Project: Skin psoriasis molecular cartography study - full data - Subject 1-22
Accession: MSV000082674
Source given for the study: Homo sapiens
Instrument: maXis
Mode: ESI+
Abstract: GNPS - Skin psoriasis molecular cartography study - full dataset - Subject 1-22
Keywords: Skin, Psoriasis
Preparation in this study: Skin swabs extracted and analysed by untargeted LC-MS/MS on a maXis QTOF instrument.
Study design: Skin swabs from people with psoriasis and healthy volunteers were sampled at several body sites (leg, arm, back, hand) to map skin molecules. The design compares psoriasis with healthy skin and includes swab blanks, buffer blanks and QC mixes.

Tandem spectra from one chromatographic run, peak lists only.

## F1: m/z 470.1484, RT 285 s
101.0595 (I=50)
122.0720 (I=56)
123.1154 (I=74)
133.0857 (I=56)
163.0786 (I=60)
167.1067 (I=55)
181.0821 (I=70)
196.1028 (I=66)
203.1356 (I=51)
207.1418 (I=65)
215.1752 (I=77)
229.1203 (I=55)
231.1379 (I=60)
261.1100 (I=54)
267.1596 (I=100)
275.2392 (I=50)
289.0425 (I=57)
299.1933 (I=53)
313.1608 (I=56)
345.0800 (I=51)
352.2255 (I=52)
373.1984 (I=69)
403.2398 (I=58)
407.1374 (I=51)
415.2481 (I=57)
431.2800 (I=52)
451.2695 (I=80)
468.2855 (I=56)

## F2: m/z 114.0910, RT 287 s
113.0191 (I=7)
113.0571 (I=8)
113.9976 (I=12)
114.0905 (I=100)

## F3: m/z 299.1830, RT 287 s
83.0523 (I=25)
125.0553 (I=21)
169.1897 (I=20)
186.1030 (I=29)
191.0331 (I=6)
195.0519 (I=14)
201.1741 (I=19)
206.1958 (I=14)
211.0917 (I=5)
216.1035 (I=18)
219.0829 (I=19)
249.1099 (I=25)
257.0796 (I=19)
261.1308 (I=17)
271.1582 (I=24)
273.1555 (I=11)
280.1322 (I=20)
280.2220 (I=22)
283.1314 (I=17)
283.1816 (I=18)
299.1820 (I=100)

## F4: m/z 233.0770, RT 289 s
113.0931 (I=39)
125.0976 (I=55)
129.1251 (I=48)
136.0375 (I=49)
163.0736 (I=43)
169.0811 (I=36)
179.0574 (I=34)
198.9359 (I=32)
200.0928 (I=44)
203.0649 (I=47)
203.1159 (I=63)
205.1068 (I=34)
217.1074 (I=100)
223.1327 (I=68)
233.0801 (I=57)

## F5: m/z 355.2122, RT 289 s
95.0889 (I=54)
105.0695 (I=28)
107.0838 (I=76)
113.0931 (I=41)
120.0989 (I=35)
133.0995 (I=30)
151.1474 (I=24)
157.1199 (I=24)
164.0779 (I=30)
167.1094 (I=100)
175.1078 (I=36)
186.0650 (I=30)
190.0617 (I=24)
219.1124 (I=29)
227.1207 (I=25)
229.1234 (I=28)
239.0814 (I=28)
239.1275 (I=35)
251.1252 (I=24)
257.1520 (I=46)
291.1586 (I=24)
309.2261 (I=37)
314.2066 (I=31)
319.1878 (I=26)
321.2119 (I=28)
339.1784 (I=24)
353.2001 (I=31)
353.2296 (I=29)

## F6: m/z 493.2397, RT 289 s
85.0663 (I=30)
143.1110 (I=21)
151.1156 (I=23)
171.0956 (I=21)
181.1169 (I=21)
192.1117 (I=18)
207.1418 (I=32)
217.1188 (I=21)
228.1375 (I=25)
229.1475 (I=19)
231.1380 (I=21)
233.1552 (I=21)
235.1696 (I=23)
245.0663 (I=22)
249.1060 (I=38)
292.1774 (I=21)
298.1440 (I=20)
305.1414 (I=37)
323.1638 (I=23)
359.1353 (I=19)
433.2392 (I=22)
435.7006 (I=20)
439.2807 (I=21)
473.2979 (I=20)
489.5277 (I=24)
491.2673 (I=20)
491.2939 (I=23)
493.2398 (I=100)

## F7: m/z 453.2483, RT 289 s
125.0998 (I=21)
133.0949 (I=13)
153.0942 (I=14)
155.1104 (I=20)
171.1112 (I=15)
189.0872 (I=13)
209.1524 (I=14)
210.1282 (I=12)
225.0701 (I=12)
233.0798 (I=12)
243.1220 (I=12)
245.1503 (I=15)
258.8997 (I=14)
259.0884 (I=12)
262.1566 (I=12)
269.2238 (I=13)
277.1324 (I=16)
289.0697 (I=15)
361.1991 (I=14)
366.9876 (I=12)
374.7131 (I=13)
377.2302 (I=13)
383.2378 (I=12)
398.2574 (I=14)
420.1155 (I=14)
421.2532 (I=15)
437.2623 (I=15)
453.2472 (I=100)

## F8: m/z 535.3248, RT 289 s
111.0810 (I=32)
119.0901 (I=32)
151.0667 (I=33)
170.1841 (I=37)
177.0546 (I=72)
184.0719 (I=33)
191.1073 (I=32)
210.1282 (I=33)
241.0817 (I=51)
305.1703 (I=33)
317.1948 (I=39)
327.1886 (I=38)
331.2040 (I=34)
335.1848 (I=37)
346.2296 (I=35)
347.1475 (I=37)
367.2314 (I=31)
393.2302 (I=44)
475.3458 (I=42)
481.2805 (I=37)
500.2432 (I=35)
501.3332 (I=33)
504.2753 (I=51)
518.3250 (I=39)
533.2556 (I=33)
533.3013 (I=87)
533.3450 (I=43)
535.3184 (I=100)

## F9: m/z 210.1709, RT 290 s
99.8798 (I=4)
100.0994 (I=100)
101.0994 (I=49)
105.0331 (I=26)
138.1307 (I=24)
139.1317 (I=19)
149.0601 (I=83)
150.0665 (I=40)
165.1377 (I=35)
167.0373 (I=13)
175.0367 (I=24)
175.0953 (I=56)
177.0610 (I=22)
180.0936 (I=33)
182.9891 (I=23)
191.0688 (I=21)

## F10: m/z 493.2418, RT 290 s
95.0831 (I=19)
99.0471 (I=28)
113.1015 (I=21)
153.0868 (I=20)
155.1425 (I=20)
178.1328 (I=26)
183.0994 (I=22)
205.1096 (I=27)
223.1653 (I=19)
231.1379 (I=19)
233.0793 (I=23)
235.0867 (I=22)
245.1565 (I=28)
249.1130 (I=68)
305.1296 (I=37)
322.1709 (I=22)
329.1305 (I=23)
341.2316 (I=21)
378.2385 (I=23)
394.1656 (I=24)
397.1512 (I=24)
445.3052 (I=20)
457.3117 (I=20)
459.3063 (I=21)
473.1507 (I=23)
490.1567 (I=29)
491.2579 (I=28)
493.2409 (I=100)

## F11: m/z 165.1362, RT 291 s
84.9618 (I=61)
120.0596 (I=58)
122.0324 (I=53)
123.1021 (I=55)
124.1011 (I=35)
138.1277 (I=100)
139.1293 (I=45)
142.9611 (I=26)
149.0793 (I=42)
155.1053 (I=47)

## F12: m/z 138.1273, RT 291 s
82.0840 (I=23)
91.0557 (I=16)
102.9709 (I=13)
110.0941 (I=9)
121.1010 (I=33)
122.1115 (I=21)
133.0558 (I=15)
133.0764 (I=14)
138.1261 (I=100)
